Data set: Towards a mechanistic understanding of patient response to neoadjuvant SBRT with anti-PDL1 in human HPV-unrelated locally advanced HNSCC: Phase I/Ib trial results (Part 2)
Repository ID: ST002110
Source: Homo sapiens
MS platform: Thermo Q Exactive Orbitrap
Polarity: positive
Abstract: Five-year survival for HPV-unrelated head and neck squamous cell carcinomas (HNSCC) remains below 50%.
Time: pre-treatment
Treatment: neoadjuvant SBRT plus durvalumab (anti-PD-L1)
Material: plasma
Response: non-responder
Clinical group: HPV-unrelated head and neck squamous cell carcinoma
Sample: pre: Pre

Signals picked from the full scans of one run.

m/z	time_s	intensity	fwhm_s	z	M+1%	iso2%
321.939	37	2.7e5	1	-	-	-
104.532	37	2.6e5	2	-	-	-
437.911	37	2.5e5	1	-	-	-
284.938	37	2.4e5	2	-	-	-
158.049	37	2.4e5	2	-	-	-
175.003	37	2.3e5	2	-	-	-
236.921	37	2.2e5	2	-	-	-
93.024	37	2.0e5	2	-	-	-
79.516	37	1.8e5	2	-	-	-
74.975	37	1.8e5	2	-	-	-
88.528	37	1.7e5	2	-	-	-
106.023	37	1.5e5	3	-	-	-
80.016	37	9.0e4	3	-	-	-
366.866	37	3.7e5	2	-	-	-
300.915	37	3.2e5	1	-	-	-
638.815	37	2.8e5	1	-	-	-
91.528	37	2.4e5	2	-	-	-
261.961	37	3.8e5	2	-	-	-
570.828	37	2.7e5	1	-	-	-
292.914	37	2.5e5	2	-	-	-
224.927	37	2.3e5	2	-	-	-
774.790	37	2.3e5	1	-	-	-
278.893	37	1.6e5	3	-	-	-
206.954	37	1.6e5	2	-	-	-
168.921	37	1.4e5	1	-	-	-
239.031	37	1.4e5	1	-	-	-
307.019	37	1.2e5	2	-	-	-
346.880	37	1.2e5	2	-	-	-
320.869	38	3.9e5	1	-	-	-
544.893	38	3.7e5	1	-	-	-
848.794	38	3.5e5	2	-	-	-
456.844	38	3.5e5	1	-	-	-
916.781	38	3.1e5	1	-	-	-
612.881	38	2.9e5	1	-	-	-
306.893	38	2.4e5	2	-	-	-
524.831	38	2.1e5	1	-	-	-
660.807	38	1.9e5	1	-	-	-
728.793	38	1.7e5	1	-	-	-
201.088	38	1.7e5	3	-	-	-
659.840	38	9.6e4	2	-	-	-
327.051	38	3.1e5	2	-	-	-
270.977	38	2.9e5	2	-	-	-
183.110	38	2.6e5	2	-	-	-
193.035	38	2.3e5	2	-	-	-
336.015	38	2.1e5	2	-	-	-
188.176	38	1.9e5	2	-	-	-
105.042	38	1.8e5	2	-	-	-
317.115	38	1.8e5	3	-	-	-
381.022	38	1.7e5	1	-	-	-
286.951	38	1.4e5	2	-	-	-
723.815	38	1.3e5	1	-	-	-
329.010	38	1.3e5	1	-	-	-
268.028	38	1.1e5	1	-	-	-
132.987	38	9.4e4	2	-	-	-
744.843	38	3.6e5	1	-	-	-
396.871	38	3.0e5	1	-	-	-
205.092	38	2.1e5	2	-	-	-
175.144	38	2.0e5	3	-	-	-
736.815	38	1.9e5	2	-	-	-
516.998	38	1.8e5	1	-	-	-
342.860	38	1.8e5	1	-	-	-
263.013	38	1.6e5	2	-	-	-
197.101	38	1.6e5	2	-	-	-
701.819	38	9.6e4	2	-	-	-
82.026	38	9.0e4	1	-	-	-
108.949	39	3.8e5	2	-	-	-
176.936	39	3.6e5	2	-	-	-
682.800	39	3.5e5	2	-	-	-
750.787	39	3.4e5	2	-	-	-
464.858	39	3.3e5	1	-	-	-
328.884	39	2.4e5	1	-	-	-
79.990	39	1.9e5	2	-	-	-
216.014	39	1.5e5	2	-	-	-
284.995	39	1.3e5	2	-	-	-
150.977	39	1.2e5	2	-	-	-
306.976	39	1.0e5	2	-	-	-
84.911	39	2.9e5	2	-	-	-
86.909	39	1.4e5	1	-	-	-
186.912	39	1.1e5	2	-	-	-
199.991	39	9.7e4	2	-	-	-
165.988	39	2.6e5	2	-	-	-
116.891	39	2.0e5	1	-	-	-
322.931	40	3.7e5	1	-	-	-
155.043	40	3.0e5	2	-	-	-
250.996	40	2.9e5	1	-	-	-
142.901	40	2.8e5	1	-	-	-
298.052	40	2.4e5	3	-	-	-
100.917	40	1.8e5	2	-	-	-
222.988	40	1.7e5	1	-	-	-
192.999	40	1.7e5	1	-	-	-
207.972	40	1.2e5	2	-	-	-
201.934	40	1.1e5	1	-	-	-
156.877	40	3.8e5	1	-	-	-
227.944	40	3.7e5	1	-	-	-
170.854	40	3.6e5	1	-	-	-
180.003	40	3.2e5	1	-	-	-
222.888	40	3.1e5	1	-	-	-
285.903	40	3.0e5	1	-	-	-
172.851	40	2.7e5	1	-	-	-
214.058	40	2.7e5	2	-	-	-
243.918	40	2.0e5	1	-	-	-
238.862	40	2.0e5	1	-	-	-
178.008	40	1.3e5	2	-	-	-
79.042	40	3.3e5	2	-	-	-
221.042	40	3.2e5	2	-	-	-
158.922	40	2.8e5	4	-	-	-
157.061	40	1.4e5	1	-	-	-
103.050	40	1.1e5	66	-	-	-
418.998	41	4.0e5	1	-	-	-
381.025	41	3.8e5	2	-	-	-
261.046	41	3.8e5	2	-	-	-
434.972	41	3.5e5	1	-	-	-
472.994	41	3.0e5	3	-	-	-
279.055	41	2.5e5	2	-	-	-
276.119	41	2.5e5	2	-	-	-
396.999	41	2.3e5	1	-	-	-
483.130	41	2.3e5	2	-	-	-
205.119	41	3.7e5	2	-	-	-
369.009	41	3.7e5	2	-	-	-
390.990	41	3.5e5	2	-	-	-
179.048	41	3.2e5	2	-	-	-
479.002	41	2.8e5	2	-	-	-
273.047	41	1.5e5	2	-	-	-
332.094	41	1.2e5	2	-	-	-
87.080	41	9.0e4	5	-	-	-
271.089	41	3.6e5	2	-	-	-
122.096	41	3.5e5	1	-	-	-
134.027	41	3.0e5	2	-	-	-
178.086	41	3.0e5	1	-	-	-
349.054	41	3.0e5	2	-	-	-
623.142	41	2.8e5	2	-	-	-
527.072	41	2.7e5	1	-	-	-
245.077	41	2.5e5	1	-	-	-
709.649	41	2.5e5	2	-	-	-
103.955	41	2.4e5	1	-	-	-
329.095	41	2.3e5	2	-	-	-
749.111	41	2.0e5	2	-	-	-
391.986	41	1.7e5	2	-	-	-
451.012	41	1.6e5	4	-	-	-
101.060	41	6.9e4	6	-	-	-
710.365	42	3.8e5	2	-	-	-
443.165	42	3.7e5	2	-	-	-
230.990	42	3.6e5	1	-	-	-
88.039	42	3.6e5	2	-	-	-
300.158	42	3.5e5	1	-	-	-
180.065	42	3.3e5	2	-	-	-
310.977	42	3.3e5	2	-	-	-
267.058	42	3.3e5	1	-	-	-
212.999	42	3.2e5	1	-	-	-
252.971	42	3.1e5	2	-	-	-
378.080	42	3.0e5	2	-	-	-
230.138	42	3.0e5	1	-	-	-
180.102	42	3.0e5	1	-	-	-
372.066	42	2.9e5	2	-	-	-
384.120	42	2.9e5	3	-	-	-
354.011	42	2.7e5	1	-	-	-
226.045	42	2.7e5	1	-	-	-
200.128	42	2.7e5	1	-	-	-
162.076	42	2.5e5	2	-	-	-
282.119	42	2.5e5	1	-	-	-
162.058	42	2.5e5	1	-	-	-
189.123	42	2.5e5	2	-	-	-
192.032	42	2.4e5	1	-	-	-
157.097	42	2.3e5	2	-	-	-
181.072	42	2.2e5	2	-	-	-
286.932	42	2.2e5	2	-	-	-
290.159	42	2.2e5	1	-	-	-
209.092	42	2.2e5	1	-	-	-
170.033	42	2.1e5	2	-	-	-
176.066	42	2.0e5	2	-	-	-
177.102	42	2.0e5	2	-	-	-
389.988	42	2.0e5	1	-	-	-
263.087	42	1.9e5	2	-	-	-
231.098	42	1.7e5	1	-	-	-
529.088	42	1.7e5	1	-	-	-
174.112	42	1.7e5	1	-	-	-
258.979	42	1.6e5	2	-	-	-
173.092	42	1.5e5	3	-	-	-
175.511	42	1.5e5	4	-	-	-
370.052	42	1.3e5	2	-	-	-
124.087	42	1.2e5	6	-	-	-
128.071	42	1.2e5	2	-	-	-
159.092	42	1.1e5	2	-	-	-
156.102	42	1.1e5	1	-	-	-
332.957	42	1.1e5	2	-	-	-
135.003	42	3.8e5	2	-	-	-
185.115	42	3.7e5	2	-	-	-
227.079	42	3.3e5	2	-	-	-
209.102	42	1.7e5	3	-	-	-
171.076	42	1.1e5	4	-	-	-
676.054	42	8.9e4	7	-	-	-
254.009	42	2.5e5	2	-	-	-
261.131	42	2.2e5	4	-	-	-
175.955	42	2.0e5	1	-	-	-
181.026	42	1.2e5	2	-	-	-
298.185	42	8.7e4	2	-	-	-
111.519	43	3.7e5	2	-	-	-
100.011	43	2.5e5	2	-	-	-
140.986	43	2.1e5	2	-	-	-
210.128	43	1.8e5	8	-	-	-
275.990	43	1.2e5	2	-	-	-
393.979	43	9.8e4	2	-	-	-
371.997	43	3.8e5	8	-	-	-
185.128	43	2.4e5	4	-	-	-
383.964	43	2.4e5	6	-	-	-
405.946	43	2.3e5	2	-	-	-
253.127	43	2.2e5	4	-	-	-
134.045	43	2.1e5	5	-	-	-
239.149	43	1.8e5	4	-	-	-
213.147	43	1.1e5	7	-	-	-
114.893	43	7.8e4	1	-	-	-
180.086	43	7.7e4	2	-	-	-
358.996	43	5.9e4	13	-	-	-
178.009	43	5.6e4	3	-	-	-
246.169	43	2.7e5	4	-	-	-
682.064	43	2.0e5	6	-	-	-
405.965	43	1.2e5	4	-	-	-
419.942	43	1.1e5	4	-	-	-
704.045	43	7.9e4	3	-	-	-
133.930	43	5.2e4	2	-	-	-
647.127	43	9.9e4	4	-	-	-
339.037	44	1.6e5	7	-	-	-
943.224	44	1.2e5	3	-	-	-
305.156	44	8.4e4	4	-	-	-
187.126	44	7.3e4	4	-	-	-
201.984	44	7.0e4	4	-	-	-
173.916	44	5.3e4	2	-	-	-
75.044	44	4.4e4	6	-	-	-
144.138	44	4.4e4	3	-	-	-
156.984	44	2.1e5	4	-	-	-
270.155	44	1.7e5	4	-	-	-
319.135	44	1.1e5	3	-	-	-
921.242	44	8.4e4	4	-	-	-
312.166	44	7.4e4	3	-	-	-
187.000	44	7.2e4	10	-	-	-
171.959	44	4.5e4	4	-	-	-
283.176	45	7.4e4	3	-	-	-
85.078	45	6.7e4	4	-	-	-
172.152	45	6.5e4	6	-	-	-
158.981	45	6.0e4	5	-	-	-
236.089	45	4.5e4	2	-	-	-
333.116	45	2.1e5	4	-	-	-
122.547	45	1.8e5	4	-	-	-
284.133	45	1.6e5	5	-	-	-
465.968	45	1.5e5	3	-	-	-
353.026	45	1.4e5	4	-	-	-
203.103	45	1.3e5	15	-	-	-
324.001	45	1.1e5	7	-	-	-
392.982	45	1.1e5	5	-	-	-
169.097	45	1.0e5	2	-	-	-
75.080	45	9.8e4	4	-	-	-
115.957	45	7.6e4	4	-	-	-
248.022	45	5.9e4	2	-	-	-
94.545	45	5.5e4	4	-	-	-
199.180	45	4.8e4	5	-	-	-
73.398	45	4.7e4	2	-	-	-
112.519	45	4.3e4	5	-	-	-
122.096	45	3.6e4	3	-	-	-
443.986	45	2.6e5	4	-	-	-
75.063	45	2.0e5	8	-	-	-
314.180	45	1.7e5	3	-	-	-
631.803	45	1.6e5	3	-	-	-
385.991	45	1.5e5	6	-	-	-
313.084	45	1.4e5	3	-	-	-
368.995	45	1.3e5	7	-	-	-
218.984	45	1.2e5	4	-	-	-
198.010	45	1.1e5	4	-	-	-
417.962	45	1.0e5	4	-	-	-
419.959	45	8.0e4	4	-	-	-
214.032	45	5.8e4	4	-	-	-
169.086	45	5.7e4	2	-	-	-
711.070	45	5.7e4	1	-	-	-
192.032	45	5.4e4	4	-	-	-
228.232	45	4.5e4	7	-	-	-
130.159	45	3.8e4	2	-	-	-
216.019	45	3.7e4	4	-	-	-
139.112	45	3.3e4	3	-	-	-
97.076	46	1.5e5	10	-	-	-
451.167	46	6.4e4	4	-	-	-
103.058	46	5.1e4	8	-	-	-
157.086	46	4.9e4	28	-	-	-
133.930	46	4.3e4	2	-	-	-
877.279	46	3.7e5	1	-	-	-
111.039	46	3.1e5	8	-	-	-
623.136	46	3.1e5	5	1	24	-
88.039	46	3.0e5	10	-	-	-
370.999	46	2.7e5	7	-	-	-
952.172	46	2.3e5	5	1	45	-
102.052	46	2.1e5	8	-	-	-
899.260	46	2.0e5	2	-	-	-
355.011	46	1.9e5	10	-	-	-
384.994	46	1.8e5	4	-	-	-
210.009	46	1.5e5	7	-	-	-
75.947	46	1.4e5	5	-	-	-
372.994	46	1.3e5	7	-	-	-
696.059	46	1.2e5	1	-	-	-
915.232	46	1.1e5	4	-	-	-
132.060	46	8.8e4	4	-	-	-
636.104	46	8.5e4	9	-	-	-
665.088	46	7.5e4	5	-	-	-
932.195	46	6.7e4	5	-	-	-
155.003	46	6.5e4	8	-	-	-
372.072	46	6.3e4	3	-	-	-
132.048	46	4.9e4	3	-	-	-
651.090	46	4.3e4	8	-	-	-
95.044	46	4.3e4	5	-	-	-
660.082	47	3.8e5	9	1	31	-
94.045	47	3.3e5	9	-	-	-
674.076	47	3.0e5	7	1	33	46
177.087	47	2.7e5	19	-	-	-
86.060	47	2.6e5	2	-	-	-
146.044	47	2.4e5	8	-	-	-
186.539	47	1.8e5	10	-	-	-
646.101	47	1.5e5	6	1	64	56
379.991	47	1.5e5	5	-	-	-
663.090	47	1.3e5	2	-	-	-
429.022	47	1.2e5	3	-	-	-
192.050	47	1.2e5	10	-	-	-
108.023	47	1.1e5	6	-	-	-
299.105	47	1.1e5	11	-	-	-
352.016	47	1.1e5	7	-	-	-
124.956	47	1.0e5	6	-	-	-
176.010	47	8.9e4	4	-	-	-
634.104	47	8.7e4	7	-	-	-
102.535	47	8.6e4	7	-	-	-
736.077	47	7.4e4	8	-	-	-
237.097	47	7.4e4	10	-	-	-
631.129	47	6.9e4	6	-	-	-
73.398	47	5.4e4	4	-	-	-
140.068	47	5.2e4	3	-	-	-
686.070	47	4.6e4	3	-	-	-
968.144	47	4.4e4	3	-	-	-
112.021	47	3.6e4	2	-	-	-
147.044	47	2.8e4	2	-	-	-
233.113	47	1.8e5	7	-	-	-
158.037	47	9.1e4	6	-	-	-
201.087	47	8.9e4	4	-	-	-
148.023	47	5.4e4	5	-	-	-
164.067	47	4.2e4	4	-	-	-
176.055	47	4.1e4	6	-	-	-
153.033	47	3.5e4	4	-	-	-
171.100	47	1.8e5	11	-	-	-
447.992	47	5.8e4	10	-	-	-
112.039	47	3.0e4	2	-	-	-
133.032	48	1.7e5	2	-	-	-
664.088	48	1.6e5	4	-	-	-
90.507	48	1.6e5	6	-	-	-
168.983	48	1.4e5	9	-	-	-
111.092	48	7.6e4	5	-	-	-
527.182	48	6.1e4	6	-	-	-
386.972	48	5.8e4	2	-	-	-
190.084	48	4.4e4	5	-	-	-
113.107	48	4.0e4	4	-	-	-
135.003	48	1.8e5	2	-	-	-
280.162	48	1.2e5	62	-	-	-
99.092	48	1.2e5	7	-	-	-
318.060	48	1.2e5	7	-	-	-
386.991	48	1.0e5	5	-	-	-
353.009	48	8.4e4	9	-	-	-
140.082	48	5.0e4	41	-	-	-
117.102	48	3.4e5	5	-	-	-
609.146	48	1.9e5	5	-	-	-
113.071	48	1.8e5	55	-	-	-
106.086	48	1.5e5	3	-	-	-
115.087	48	1.3e5	16	-	-	-
369.041	48	1.2e5	10	-	-	-
878.281	48	1.2e5	5	-	-	-
934.198	48	9.3e4	6	-	-	-
649.099	48	8.6e4	4	-	-	-
357.008	48	8.3e4	4	-	-	-
933.197	48	7.6e4	4	-	-	-
129.102	48	7.2e4	8	-	-	-
106.520	48	7.1e4	10	-	-	-
171.006	48	6.2e4	7	-	-	-
90.091	48	5.5e4	5	-	-	-
126.091	48	4.3e4	3	-	-	-
162.065	48	3.1e4	2	-	-	-
348.015	49	7.1e4	4	-	-	-
140.991	49	6.3e4	5	-	-	-
175.031	49	1.4e5	2	-	-	-
72.044	49	6.1e4	19	-	-	-
70.013	49	5.4e4	7	-	-	-
356.009	49	1.1e5	14	-	-	-
134.039	50	1.4e5	7	-	-	-
644.108	50	7.2e4	7	-	-	-
96.515	50	7.2e4	8	-	-	-
112.519	50	6.2e4	6	-	-	-
87.055	50	6.0e4	54	-	-	-
183.101	50	4.3e4	5	-	-	-
97.065	50	2.2e4	3	-	-	-
114.055	50	1.6e5	2	-	-	-
145.097	50	1.2e5	9	-	-	-
89.071	50	9.6e4	7	-	-	-
130.987	50	7.4e4	8	-	-	-
238.952	50	5.1e4	21	-	-	-
446.993	50	4.8e4	7	-	-	-
359.007	50	4.4e4	11	-	-	-
428.036	50	1.1e5	10	-	-	-
172.004	50	5.8e4	9	-	-	-
159.113	50	5.1e4	21	-	-	-
